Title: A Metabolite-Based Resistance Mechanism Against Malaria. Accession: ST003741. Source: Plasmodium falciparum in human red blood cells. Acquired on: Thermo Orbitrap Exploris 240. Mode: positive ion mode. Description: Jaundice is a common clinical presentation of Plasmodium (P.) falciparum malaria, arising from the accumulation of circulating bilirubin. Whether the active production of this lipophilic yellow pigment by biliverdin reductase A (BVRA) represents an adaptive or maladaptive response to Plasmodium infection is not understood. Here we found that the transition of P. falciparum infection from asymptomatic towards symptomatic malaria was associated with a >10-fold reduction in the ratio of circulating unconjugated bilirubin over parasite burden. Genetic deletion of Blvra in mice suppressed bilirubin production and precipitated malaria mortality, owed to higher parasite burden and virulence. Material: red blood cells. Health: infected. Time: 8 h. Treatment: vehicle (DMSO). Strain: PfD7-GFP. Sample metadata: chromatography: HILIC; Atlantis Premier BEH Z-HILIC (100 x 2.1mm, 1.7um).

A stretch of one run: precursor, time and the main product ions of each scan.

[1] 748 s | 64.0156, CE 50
ProductMz:
55.5244
height:
100

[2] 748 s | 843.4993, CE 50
ProductMz:
600.3362; 110.0714
height:
24; 100

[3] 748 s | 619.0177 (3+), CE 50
ProductMz:
1491.3118; 511.3601; 277.3930; 220.4621; 163.9057
height:
100; 82; 85; 76; 73

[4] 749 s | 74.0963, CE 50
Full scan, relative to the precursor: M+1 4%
ProductMz:
74.0964; 46.0651
height:
100; 10

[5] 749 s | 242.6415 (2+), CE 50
ProductMz:
369.2505; 351.2379; 334.2133; 324.2308; 307.2227; 306.2180; 242.6421; 240.1977; 240.1703; 234.1290; 222.1602; 208.0283; 197.6430; 195.1495; 185.1282; 154.3924; 154.1142; 153.6130; 136.0368; 134.0448; 128.1070; 126.0915; 116.0339; 100.2408; 98.0782; 92.5698; 88.0392; 85.0648; 84.0807; 74.0236; 70.0652; 70.0289; 67.0541; 65.3240; 58.0651; 56.0495
height:
18; 13; 8; 4; 4; 32; 27; 5; 55; 9; 4; 3; 6; 13; 17; 3; 4; 19; 3; 22; 15; 7; 7; 3; 16; 3; 64; 4; 100; 16; 5; 9; 23; 3; 65; 5

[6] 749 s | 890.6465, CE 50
ProductMz:
654.3714; 619.1093
height:
100; 69

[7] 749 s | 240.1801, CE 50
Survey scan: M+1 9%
ProductMz:
137.0589; 94.6624; 94.2115; 83.5309; 64.6421
height:
79; 100; 85; 91; 79

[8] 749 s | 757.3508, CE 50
ProductMz:
705.0909; 277.7325; 129.1022; 124.9757; 120.0806; 110.0713; 86.0966; 84.0807
height:
44; 55; 54; 45; 47; 100; 57; 91

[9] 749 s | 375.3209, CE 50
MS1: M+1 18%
ProductMz:
346.7704; 346.7058; 338.9557; 329.1884; 326.2940; 294.8767; 258.2041; 248.0197; 221.1359; 204.8217; 203.1333; 199.8577; 191.1652; 189.8209; 189.1677; 179.9888; 172.1380; 163.0305; 151.0614; 137.0357; 136.1223; 133.8997; 132.9918; 125.8685; 124.8748; 120.1097; 116.1553; 107.9555; 100.0275; 77.0059; 75.9073; 74.0764; 67.9759; 62.9709; 57.0823; 55.9222
height:
64; 82; 79; 95; 76; 74; 86; 83; 72; 67; 73; 69; 79; 66; 100; 79; 77; 61; 73; 76; 75; 78; 68; 64; 65; 67; 67; 85; 74; 70; 81; 76; 95; 72; 61; 67

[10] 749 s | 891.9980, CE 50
ProductMz:
641.3746; 442.3925; 251.2916; 247.9014; 154.0561; 136.8263; 129.1025; 110.0714
height:
27; 28; 27; 32; 30; 26; 34; 100

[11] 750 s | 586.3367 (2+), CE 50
ProductMz:
1057.7635; 436.7464; 370.9838; 274.9314; 228.4292; 209.4403; 185.1649; 157.0981
height:
85; 82; 66; 69; 83; 62; 100; 88

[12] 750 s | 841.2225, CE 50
ProductMz:
654.3710
height:
100

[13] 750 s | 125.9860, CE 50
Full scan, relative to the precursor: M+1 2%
ProductMz:
108.0447
height:
100

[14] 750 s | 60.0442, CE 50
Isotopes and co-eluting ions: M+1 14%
ProductMz:
60.0443; 43.0178; 42.0336
height:
100; 36; 2

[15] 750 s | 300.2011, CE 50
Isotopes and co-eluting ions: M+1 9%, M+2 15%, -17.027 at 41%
ProductMz:
224.4712; 172.3181; 121.5787; 94.8775; 83.8004
height:
92; 86; 100; 94; 92

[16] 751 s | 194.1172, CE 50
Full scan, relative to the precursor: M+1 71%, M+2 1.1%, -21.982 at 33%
ProductMz:
194.1178; 135.0441; 107.0495; 58.0652
height:
61; 100; 20; 27

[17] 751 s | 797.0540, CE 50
ProductMz:
693.9193; 631.1315
height:
100; 91

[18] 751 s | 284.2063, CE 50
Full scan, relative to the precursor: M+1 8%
ProductMz:
114.1063; 74.0915; 67.0460
height:
88; 100; 89

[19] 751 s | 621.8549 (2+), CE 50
ProductMz:
799.9320; 218.6343; 180.0443; 154.7751
height:
97; 100; 93; 100

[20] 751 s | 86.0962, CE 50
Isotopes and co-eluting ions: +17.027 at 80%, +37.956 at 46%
ProductMz:
86.0963; 71.0487
height:
100; 18

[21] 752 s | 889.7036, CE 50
ProductMz:
780.4945; 704.2368; 648.7704; 642.6059; 479.7981; 358.3032; 310.8788; 283.2032; 205.7895; 156.0323; 137.9922; 110.0707
height:
48; 52; 52; 51; 62; 51; 58; 61; 49; 45; 44; 100

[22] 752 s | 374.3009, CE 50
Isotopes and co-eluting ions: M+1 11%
ProductMz:
170.9379; 127.4542; 58.5764
height:
91; 96; 100

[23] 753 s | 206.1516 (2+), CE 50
ProductMz:
312.3996; 206.1515; 149.0428; 84.0810; 70.0651; 58.0652; 57.5894
height:
15; 100; 15; 41; 31; 46; 16

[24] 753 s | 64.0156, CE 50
ProductMz:
45.2005
height:
100

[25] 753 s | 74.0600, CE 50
ProductMz:
74.0599; 46.0651
height:
5; 100

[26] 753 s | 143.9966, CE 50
ProductMz:
98.0604; 72.0810
height:
60; 100

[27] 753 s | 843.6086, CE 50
ProductMz:
832.7838; 735.0731
height:
100; 100

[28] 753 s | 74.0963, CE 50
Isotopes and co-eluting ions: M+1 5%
ProductMz:
74.0964; 46.0650
height:
100; 11

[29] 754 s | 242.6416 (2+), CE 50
ProductMz:
485.4855; 351.2409; 306.2167; 268.5267; 242.6427; 240.1704; 228.9558; 185.1287; 153.6126; 117.7773; 89.7693; 88.0392; 84.0807; 80.0803; 79.1867; 67.8835; 67.0543; 58.4428; 58.0651
height:
20; 31; 27; 18; 40; 49; 19; 34; 30; 19; 18; 58; 100; 17; 17; 17; 40; 17; 50

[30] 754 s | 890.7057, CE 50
ProductMz:
831.4766; 819.4521; 767.4380; 761.0461; 654.3688
height:
96; 69; 79; 79; 100

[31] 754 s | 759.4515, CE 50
ProductMz:
747.4890; 630.3507; 584.9428; 567.0368; 476.9207; 343.7768; 120.0816; 110.0717; 86.0965; 84.0808
height:
35; 34; 33; 37; 34; 34; 38; 100; 39; 52

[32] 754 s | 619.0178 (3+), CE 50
ProductMz:
1778.1764; 1737.6643; 1010.0737; 1005.4032; 492.2725; 349.4201
height:
90; 83; 93; 100; 91; 83

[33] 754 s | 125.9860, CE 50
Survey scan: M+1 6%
ProductMz:
108.0447; 91.3853; 84.9596; 83.0326; 80.8399; 64.7210
height:
98; 58; 100; 56; 56; 59

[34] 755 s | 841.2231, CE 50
ProductMz:
823.9299; 693.7249; 654.3725; 604.9462; 557.5397; 515.2784; 502.6253; 452.2347; 435.0653
height:
96; 80; 100; 80; 85; 77; 92; 63; 69

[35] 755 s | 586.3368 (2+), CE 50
ProductMz:
1117.2383; 501.4861; 393.9417; 333.2087
height:
92; 98; 93; 100

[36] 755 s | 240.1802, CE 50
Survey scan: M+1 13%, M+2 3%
ProductMz:
222.8157; 155.3775; 90.0636
height:
98; 83; 100

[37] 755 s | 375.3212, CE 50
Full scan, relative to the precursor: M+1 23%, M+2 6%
ProductMz:
201.9691; 164.0877; 127.8288; 119.0988; 117.8663
height:
100; 94; 83; 87; 81

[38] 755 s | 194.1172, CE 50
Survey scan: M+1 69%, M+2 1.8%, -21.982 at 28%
ProductMz:
194.1172; 135.0440; 107.0493; 58.0650
height:
80; 100; 24; 37

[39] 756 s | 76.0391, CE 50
ProductMz:
76.0392
height:
100

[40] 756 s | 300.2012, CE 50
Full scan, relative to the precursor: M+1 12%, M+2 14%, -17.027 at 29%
ProductMz:
89.0602; 58.3114
height:
100; 86
